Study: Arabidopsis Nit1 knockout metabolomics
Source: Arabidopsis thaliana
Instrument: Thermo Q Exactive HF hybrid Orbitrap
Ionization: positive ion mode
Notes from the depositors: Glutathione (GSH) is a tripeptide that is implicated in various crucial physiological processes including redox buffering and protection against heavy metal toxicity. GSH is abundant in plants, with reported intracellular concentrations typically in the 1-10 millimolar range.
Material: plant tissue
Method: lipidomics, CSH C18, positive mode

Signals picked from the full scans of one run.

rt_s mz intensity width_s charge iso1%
444 214.1021 1.3e6 7 - -
444 860.6477 1.2e6 3 1 38
444 766.6199 8.3e5 4 - -
445 710.6668 4.0e6 5 1 49
445 859.2522 1.3e6 3 - -
445 208.0567 1.1e6 4 - -
445 398.3869 1.0e6 3 - -
445 819.6275 7.8e5 3 1 46
445 833.3350 7.4e5 2 - -
445 208.0630 7.4e5 3 - -
445 208.5563 7.3e5 3 - -
445 884.2549 7.1e5 2 1 60
445 883.2513 7.0e5 3 - -
445 208.3130 6.2e5 4 - -
445 208.5624 5.1e5 3 - -
445 862.2508 5.0e5 2 - -
445 208.3068 9.1e5 3 2 29
445 304.2084 9.1e5 4 - -
445 714.5073 5.4e5 6 - -
446 397.3835 2.9e6 4 - -
446 642.6042 6.6e5 6 - -
446 395.3677 6.0e5 4 - -
446 871.0973 5.5e5 4 - -
446 808.5499 4.4e6 3 1 55
446 217.8965 3.9e6 3 2 19
446 218.1403 3.8e6 3 - -
446 218.1472 2.4e6 3 - -
446 341.3057 1.6e6 3 - -
446 313.2741 1.6e6 4 - -
446 597.5458 1.3e6 4 1 59
446 860.2519 9.4e5 4 1 75
446 870.5673 8.1e5 2 - -
446 856.5499 7.6e5 4 1 54
447 593.2768 9.6e5 4 - -
447 341.3209 8.6e5 2 - -
447 754.6519 8.2e5 4 - -
447 840.9615 6.6e5 3 - -
447 217.1954 6.5e5 4 - -
447 189.1641 5.6e5 2 - -
447 675.6126 5.4e5 2 - -
